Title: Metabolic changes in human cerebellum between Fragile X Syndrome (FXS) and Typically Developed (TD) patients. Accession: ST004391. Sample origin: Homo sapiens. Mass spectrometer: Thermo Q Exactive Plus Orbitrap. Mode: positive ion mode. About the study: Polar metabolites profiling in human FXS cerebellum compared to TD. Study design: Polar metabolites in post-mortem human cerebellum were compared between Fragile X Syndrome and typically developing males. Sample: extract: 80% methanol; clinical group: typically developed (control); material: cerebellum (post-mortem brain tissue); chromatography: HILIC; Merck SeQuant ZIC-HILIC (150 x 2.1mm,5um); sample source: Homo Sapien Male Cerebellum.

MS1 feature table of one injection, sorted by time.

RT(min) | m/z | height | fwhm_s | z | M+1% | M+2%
10.05 | 122.072 | 8.3e4 | 31 | - | - | -
10.05 | 562.155 | 4.8e4 | 10 | - | - | -
10.05 | 187.071 | 3.7e4 | 7 | - | - | -
10.05 | 147.055 | 2.7e4 | 19 | - | - | -
10.07 | 158.922 | 9.2e4 | 38 | - | - | -
10.07 | 278.881 | 5.2e4 | 32 | - | - | -
10.07 | 304.176 | 2.2e4 | 9 | - | - | -
10.10 | 262.907 | 5.7e4 | 31 | - | - | -
10.10 | 203.007 | 5.5e4 | 67 | - | - | -
10.10 | 313.933 | 2.7e4 | 10 | - | - | -
10.10 | 180.102 | 2.2e4 | 20 | - | - | -
10.12 | 316.198 | 5.1e4 | 26 | - | - | -
10.12 | 584.088 | 4.6e4 | 10 | - | - | -
10.12 | 422.036 | 3.6e4 | 7 | - | - | -
10.12 | 122.086 | 3.2e4 | 9 | - | - | -
10.12 | 181.122 | 3.0e4 | 34 | - | - | -
10.12 | 182.165 | 2.5e4 | 12 | - | - | -
10.12 | 189.122 | 2.4e4 | 9 | - | - | -
10.15 | 405.009 | 6.1e4 | 10 | - | - | -
10.15 | 188.176 | 5.8e4 | 57 | - | - | -
10.15 | 273.148 | 4.3e4 | 16 | - | - | -
10.15 | 833.924 | 3.6e4 | 13 | - | - | -
10.15 | 133.134 | 3.0e4 | 16 | - | - | -
10.15 | 215.957 | 2.6e4 | 16 | - | - | -
10.15 | 172.112 | 2.5e4 | 19 | - | - | -
10.17 | 291.130 | 1.1e5 | 10 | - | - | -
10.17 | 174.896 | 2.9e4 | 20 | - | - | -
10.19 | 238.952 | 9.2e4 | 67 | - | - | -
10.19 | 205.118 | 6.4e4 | 10 | - | - | -
10.19 | 709.490 | 5.7e4 | 60 | - | - | -
10.19 | 117.066 | 3.4e4 | 18 | - | - | -
10.19 | 206.083 | 3.1e4 | 26 | - | - | -
10.19 | 136.087 | 2.4e4 | 19 | - | - | -
10.19 | 142.098 | 2.3e4 | 10 | - | - | -
10.19 | 255.195 | 2.3e4 | 10 | - | - | -
10.22 | 212.106 | 7.4e4 | 96 | - | - | -
10.22 | 364.171 | 4.5e4 | 10 | - | - | -
10.22 | 124.087 | 4.0e4 | 13 | - | - | -
10.22 | 270.148 | 3.8e4 | 18 | - | - | -
10.22 | 136.112 | 2.4e4 | 7 | - | - | -
10.24 | 364.065 | 2.2e5 | 12 | - | - | -
10.24 | 319.113 | 6.7e4 | 10 | - | - | -
10.24 | 126.103 | 3.0e4 | 15 | - | - | -
10.24 | 152.057 | 2.8e4 | 6 | - | - | -
10.24 | 392.287 | 2.6e4 | 15 | - | - | -
10.24 | 162.983 | 2.3e4 | 10 | - | - | -
10.27 | 259.176 | 6.2e4 | 53 | - | - | -
10.27 | 386.047 | 4.5e4 | 10 | - | - | -
10.27 | 216.123 | 3.6e4 | 32 | - | - | -
10.27 | 143.082 | 3.1e4 | 20 | - | - | -
10.27 | 234.185 | 3.0e4 | 9 | - | - | -
10.27 | 228.123 | 3.0e4 | 13 | - | - | -
10.27 | 397.165 | 2.6e4 | 15 | - | - | -
10.29 | 308.127 | 1.2e5 | 12 | - | - | -
10.29 | 129.139 | 7.4e4 | 12 | - | - | -
10.29 | 211.169 | 2.6e4 | 6 | - | - | -
10.32 | 283.019 | 1.6e5 | 12 | - | - | -
10.32 | 84.081 | 9.0e4 | 19 | - | - | -
10.32 | 127.039 | 8.1e4 | 12 | - | - | -
10.32 | 386.232 | 3.8e4 | 6 | - | - | -
10.32 | 242.175 | 3.7e4 | 29 | - | - | -
10.32 | 260.000 | 3.2e4 | 48 | - | - | -
10.32 | 176.141 | 3.1e4 | 6 | - | - | -
10.32 | 186.185 | 2.8e4 | 12 | - | - | -
10.32 | 210.197 | 2.4e4 | 15 | - | - | -
10.34 | 130.086 | 1.4e5 | 22 | - | - | -
10.34 | 306.095 | 1.0e5 | 10 | - | - | -
10.34 | 134.081 | 7.7e4 | 56 | - | - | -
10.34 | 225.016 | 7.7e4 | 12 | - | - | -
10.34 | 243.026 | 7.2e4 | 10 | - | - | -
10.34 | 130.123 | 6.7e4 | 25 | - | - | -
10.34 | 98.985 | 6.5e4 | 15 | - | - | -
10.34 | 278.064 | 5.8e4 | 9 | - | - | -
10.34 | 294.112 | 5.6e4 | 9 | - | - | -
10.34 | 90.055 | 3.8e4 | 115 | - | - | -
10.34 | 181.014 | 3.5e4 | 28 | - | - | -
10.34 | 126.078 | 2.3e4 | 18 | - | - | -
10.34 | 686.200 | 2.2e4 | 12 | - | - | -
10.36 | 293.177 | 4.1e4 | 13 | - | - | -
10.36 | 188.092 | 2.6e4 | 19 | - | - | -
10.36 | 124.059 | 2.2e4 | 15 | - | - | -
10.39 | 427.095 | 1.7e5 | 12 | - | - | -
10.39 | 194.102 | 2.8e4 | 7 | - | - | -
10.39 | 87.045 | 2.4e4 | 57 | - | - | -
10.41 | 483.015 | 2.8e5 | 13 | 1 | 18 | 50
10.41 | 366.151 | 2.0e5 | 10 | - | - | -
10.41 | 712.365 | 1.1e5 | 53 | - | - | -
10.41 | 906.006 | 9.1e4 | 23 | - | - | -
10.41 | 426.579 | 8.0e4 | 18 | 3 | 61 | -
10.41 | 610.853 | 6.3e4 | 19 | 2 | 62 | -
10.41 | 212.165 | 3.5e4 | 20 | - | - | -
10.41 | 139.075 | 3.2e4 | 19 | - | - | -
10.41 | 639.363 | 3.1e4 | 15 | - | - | -
10.41 | 172.146 | 2.8e4 | 28 | - | - | -
10.41 | 155.107 | 2.6e4 | 26 | - | - | -
10.41 | 304.175 | 2.3e4 | 18 | - | - | -
10.44 | 426.172 | 1.6e5 | 12 | - | - | -
10.44 | 664.741 | 1.1e5 | 15 | - | - | -
10.44 | 407.572 | 1.1e5 | 16 | 3 | 68 | -
10.44 | 269.077 | 7.4e4 | 9 | - | - | -
